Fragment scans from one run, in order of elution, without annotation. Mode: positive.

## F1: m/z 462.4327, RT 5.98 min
ProductMz INTENSITY
59.063 13.8
341.013 18.2
429.076 22.7
429.088 22.7
429.100 18.2
445.092 18.2
445.101 22.7
445.109 36.5
445.115 54.7
445.121 100.0
462.427 31.6
462.439 18.2

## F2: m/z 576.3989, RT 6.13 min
ProductMz INTENSITY
59.062 4.0
472.821 4.0
475.147 4.0
488.301 4.0
516.416 4.0
517.351 4.0
559.457 8.1
576.400 100.0
576.407 79.3

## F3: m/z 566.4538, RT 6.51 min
ProductMz INTENSITY
89.062 5.1
104.106 5.1
135.938 5.1
411.327 5.1
460.967 5.1
465.992 5.1
472.142 5.1
477.892 5.1
504.144 5.1
504.919 5.1
504.950 5.1
513.130 5.1
522.231 5.1
522.799 5.1
564.743 10.7
566.450 100.0

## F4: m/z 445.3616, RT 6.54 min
ProductMz INTENSITY
59.061 73.2
59.066 36.6
186.124 36.6
428.370 91.1
428.378 100.0
428.387 100.0
428.393 91.1
445.364 27.7

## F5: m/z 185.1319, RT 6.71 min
ProductMz INTENSITY
69.075 32.2
84.079 100.0
84.082 100.0
108.078 64.5
124.986 64.5
125.027 64.5
144.055 64.5
170.108 64.5

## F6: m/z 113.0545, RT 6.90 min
ProductMz INTENSITY
56.048 24.4
58.068 24.4
67.062 24.4
69.035 48.8
69.042 24.4
84.079 24.4
84.999 24.4
113.056 100.0

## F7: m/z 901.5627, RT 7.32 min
ProductMz INTENSITY
623.498 25.0
624.487 37.2
624.494 37.2
624.501 50.0
624.508 43.3
624.522 43.3
624.533 25.0
884.532 50.0
884.557 37.2
884.569 43.3
901.551 75.0
901.560 100.0

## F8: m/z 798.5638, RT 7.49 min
ProductMz INTENSITY
234.165 4.8
798.556 100.0
798.564 94.8

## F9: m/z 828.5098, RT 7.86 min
ProductMz INTENSITY
88.118 6.8
149.124 6.8
828.505 84.9
828.521 100.0

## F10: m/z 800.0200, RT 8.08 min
ProductMz INTENSITY
799.534 10.9
799.630 10.9
799.982 10.9
800.002 38.6
800.014 60.9
800.026 100.0
800.034 100.0
800.042 83.2
800.050 50.0
800.441 10.9
800.485 10.9
800.509 27.7
800.517 27.7

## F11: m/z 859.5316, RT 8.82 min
ProductMz INTENSITY
805.681 10.1
806.555 94.2
806.563 100.0
806.580 44.2
806.588 44.2
859.529 49.0

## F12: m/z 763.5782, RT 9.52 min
ProductMz INTENSITY
184.075 3.5
705.560 7.1
763.567 100.0
763.579 78.0
763.587 74.5

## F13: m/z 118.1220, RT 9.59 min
ProductMz INTENSITY
58.031 5.4
59.077 16.8
72.044 10.9
86.097 22.3
86.100 22.3
101.119 22.3
118.122 100.0
118.125 55.4

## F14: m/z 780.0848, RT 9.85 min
ProductMz INTENSITY
753.606 60.1
753.625 53.6
775.577 46.4
775.593 46.4
780.077 86.9
780.085 100.0

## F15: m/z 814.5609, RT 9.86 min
ProductMz INTENSITY
756.603 46.1
756.627 56.4
756.638 37.6
814.553 86.1
814.565 100.0

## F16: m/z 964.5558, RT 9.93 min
ProductMz INTENSITY
830.584 6.6
964.543 100.0
964.556 55.1
964.565 34.2

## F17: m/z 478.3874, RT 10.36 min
ProductMz INTENSITY
84.079 4.9
88.110 45.1
88.113 54.9
88.115 45.1
88.119 40.2
349.224 4.9
371.091 4.9
391.208 4.9
392.170 4.9
394.016 4.9
478.383 100.0

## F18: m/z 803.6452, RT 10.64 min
ProductMz INTENSITY
745.553 25.9
745.561 22.0
745.573 88.3
745.584 81.5
745.596 100.0
745.607 52.1
745.615 44.0
803.635 89.4
803.643 88.7
803.655 84.8

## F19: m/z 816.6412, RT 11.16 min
ProductMz INTENSITY
758.598 37.9
758.625 33.7
758.640 46.1
810.585 42.0
810.597 54.7
810.609 37.9
816.630 91.4
816.638 100.0
816.651 77.8

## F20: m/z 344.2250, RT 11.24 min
ProductMz INTENSITY
88.105 5.2
133.087 16.0
177.111 10.3
327.008 21.1
327.067 21.1
327.074 26.3
327.079 21.1
327.092 16.0
327.189 31.4
327.202 100.0
344.222 42.3
344.227 57.7

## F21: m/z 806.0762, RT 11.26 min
ProductMz INTENSITY
748.579 23.4
806.074 100.0
806.082 99.7

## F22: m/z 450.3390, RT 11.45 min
ProductMz INTENSITY
59.062 50.0
60.061 5.4
60.068 5.4
60.079 5.4
60.090 5.4
84.080 5.4
88.112 5.4
89.122 5.4
422.514 5.4
433.346 5.4
450.339 100.0

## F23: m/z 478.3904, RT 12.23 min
ProductMz INTENSITY
59.061 4.9
88.110 29.6
88.112 69.4
88.116 44.7
88.122 24.8
297.213 9.7
478.388 100.0
478.397 74.7

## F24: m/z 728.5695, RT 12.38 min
ProductMz INTENSITY
285.944 4.0
339.288 7.9
390.280 12.3
462.287 7.9
587.565 7.9
726.284 8.3
728.563 100.0
728.574 96.9

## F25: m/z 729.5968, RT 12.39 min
ProductMz INTENSITY
337.274 10.8
390.269 21.5
588.549 21.5
660.834 10.8
667.855 10.8
669.890 10.8
685.400 10.8
686.236 10.8
729.594 100.0
729.601 65.6

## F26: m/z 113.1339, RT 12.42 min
ProductMz INTENSITY
55.071 50.0
58.071 50.0
67.056 50.0
69.032 100.0
69.037 100.0
69.046 50.0
70.067 50.0
71.048 50.0
83.063 50.0
84.993 50.0
95.045 50.0
98.081 50.0

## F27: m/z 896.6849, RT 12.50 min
ProductMz INTENSITY
836.363 11.1
838.604 54.2
838.612 43.7
838.624 49.0
838.636 54.2
838.645 60.0
896.690 100.0

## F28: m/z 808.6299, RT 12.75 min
ProductMz INTENSITY
510.921 2.8
788.605 8.7
808.621 46.9
808.629 100.0
808.641 74.2

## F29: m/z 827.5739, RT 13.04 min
ProductMz INTENSITY
797.730 8.4
827.566 100.0
827.578 54.0

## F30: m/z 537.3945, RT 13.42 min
ProductMz INTENSITY
281.049 21.8
282.054 32.4
504.106 21.8
520.128 21.8
520.150 32.4
537.388 84.6
537.395 100.0

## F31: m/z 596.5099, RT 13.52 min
ProductMz INTENSITY
105.077 5.2
411.298 10.3
579.470 16.0
596.507 63.4
596.514 100.0

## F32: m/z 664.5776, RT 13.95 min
ProductMz INTENSITY
339.291 13.0
365.313 8.4
629.524 13.0
629.535 13.0
629.553 38.6
647.550 13.0
664.577 100.0

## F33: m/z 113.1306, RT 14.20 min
ProductMz INTENSITY
55.063 100.0
56.059 100.0
58.030 100.0
67.054 100.0
69.036 100.0
69.054 100.0
70.075 100.0
71.084 100.0
71.949 100.0
83.049 100.0
84.083 100.0
84.965 100.0

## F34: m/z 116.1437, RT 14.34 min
ProductMz INTENSITY
72.082 0.5
74.098 15.2
116.144 100.0

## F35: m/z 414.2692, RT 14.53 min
ProductMz INTENSITY
59.063 6.7
88.111 10.4
414.263 100.0
414.272 100.0

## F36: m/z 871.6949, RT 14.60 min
ProductMz INTENSITY
158.837 2.5
813.610 5.1
813.687 7.8
871.689 96.5
871.698 76.0
871.706 100.0

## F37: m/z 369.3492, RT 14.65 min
ProductMz INTENSITY
59.068 4.9
161.135 9.8
243.210 9.8
369.347 100.0
369.353 65.2

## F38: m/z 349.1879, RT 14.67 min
ProductMz INTENSITY
59.068 2.8
349.184 100.0
349.192 50.4

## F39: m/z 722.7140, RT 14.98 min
ProductMz INTENSITY
59.061 10.0
722.706 93.8
722.713 83.9
722.721 100.0

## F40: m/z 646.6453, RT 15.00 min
ProductMz INTENSITY
646.439 13.9
646.493 20.7
646.536 10.5
646.579 13.9
646.590 13.9
646.597 10.5
646.604 10.5
646.615 49.5
646.626 57.3
646.633 100.0
646.651 82.0
646.662 67.5
646.676 31.5
647.079 3.4
647.115 6.8

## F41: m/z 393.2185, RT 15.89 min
ProductMz INTENSITY
59.061 9.8
114.137 9.8
149.023 9.8
150.020 15.2
150.029 15.2
151.027 15.2
167.031 9.8
393.214 100.0

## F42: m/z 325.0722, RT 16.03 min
ProductMz INTENSITY
59.064 7.5
88.111 7.5
265.141 7.5
325.069 100.0
325.077 76.8

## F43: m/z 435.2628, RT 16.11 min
ProductMz INTENSITY
59.059 10.3
179.028 16.0
435.257 52.6
435.263 100.0

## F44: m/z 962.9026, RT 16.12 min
ProductMz INTENSITY
962.662 13.1
962.675 17.3
962.763 13.1
962.781 17.3
962.798 30.0
962.811 47.3
962.829 43.0
962.842 65.8
962.868 30.4
962.886 72.2
962.903 81.8
962.917 100.0
962.925 75.9
962.938 40.1
962.956 21.5
963.136 8.4
963.259 8.4

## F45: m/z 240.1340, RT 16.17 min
ProductMz INTENSITY
59.059 10.9
84.083 10.9
127.087 33.2
133.085 10.9
164.001 10.9
179.026 22.3
180.024 22.3
180.030 16.8
198.086 16.8
240.137 100.0

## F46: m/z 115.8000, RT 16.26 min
ProductMz INTENSITY
72.083 5.2
74.098 100.0

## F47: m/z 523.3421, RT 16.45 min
ProductMz INTENSITY
465.282 52.3
465.291 86.0
465.301 100.0
465.307 86.0
465.316 24.3
523.346 52.3

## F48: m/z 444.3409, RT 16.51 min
ProductMz INTENSITY
59.062 43.5
185.117 43.5
315.253 32.6
427.358 32.6
427.367 56.5
427.375 100.0
427.381 78.3

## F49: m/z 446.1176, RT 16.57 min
ProductMz INTENSITY
59.060 100.0
59.069 75.6
334.098 48.8
342.029 48.8
430.113 48.8
446.117 100.0

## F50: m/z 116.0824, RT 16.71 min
ProductMz INTENSITY
72.084 5.0
74.098 100.0

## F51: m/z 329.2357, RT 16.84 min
ProductMz INTENSITY
98.983 37.8
174.989 62.2
174.994 74.4
250.999 50.0
252.991 74.4
252.998 86.6
271.005 37.8
329.233 100.0

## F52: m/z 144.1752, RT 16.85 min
ProductMz INTENSITY
60.049 23.8
102.088 9.3
102.091 23.8
144.174 100.0

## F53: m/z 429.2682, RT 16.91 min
ProductMz INTENSITY
59.063 13.6
173.034 13.6
341.016 13.6
371.177 13.6
429.265 100.0

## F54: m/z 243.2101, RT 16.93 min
ProductMz INTENSITY
124.972 10.9
141.990 22.3
141.997 44.6
165.998 16.8
183.018 50.0
183.022 100.0
183.028 50.0
183.032 38.6
184.991 27.7
187.145 38.6
243.210 22.3

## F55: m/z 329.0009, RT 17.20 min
ProductMz INTENSITY
174.988 20.8
174.998 29.0
176.986 16.7
250.995 20.8
250.999 16.7
251.004 37.5
252.991 20.8
252.995 29.0
328.997 100.0

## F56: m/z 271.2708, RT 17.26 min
ProductMz INTENSITY
161.142 17.9
271.268 100.0

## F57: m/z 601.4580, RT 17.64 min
ProductMz INTENSITY
59.061 9.3
592.934 9.3
601.452 100.0
601.459 57.0

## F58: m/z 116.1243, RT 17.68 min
ProductMz INTENSITY
72.082 5.6
74.098 100.0

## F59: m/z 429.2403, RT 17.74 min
ProductMz INTENSITY
59.059 9.7
429.241 100.0

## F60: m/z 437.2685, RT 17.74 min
ProductMz INTENSITY
59.069 24.4
377.116 50.0
377.198 50.0
437.270 100.0

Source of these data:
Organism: Homo sapiens
Preparation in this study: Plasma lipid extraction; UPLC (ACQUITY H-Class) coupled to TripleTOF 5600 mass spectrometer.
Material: plasma
Data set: Comparable plasma lipid changes in patients with high-grade cervical intraepithelial neoplasia and patients with cervical cancer
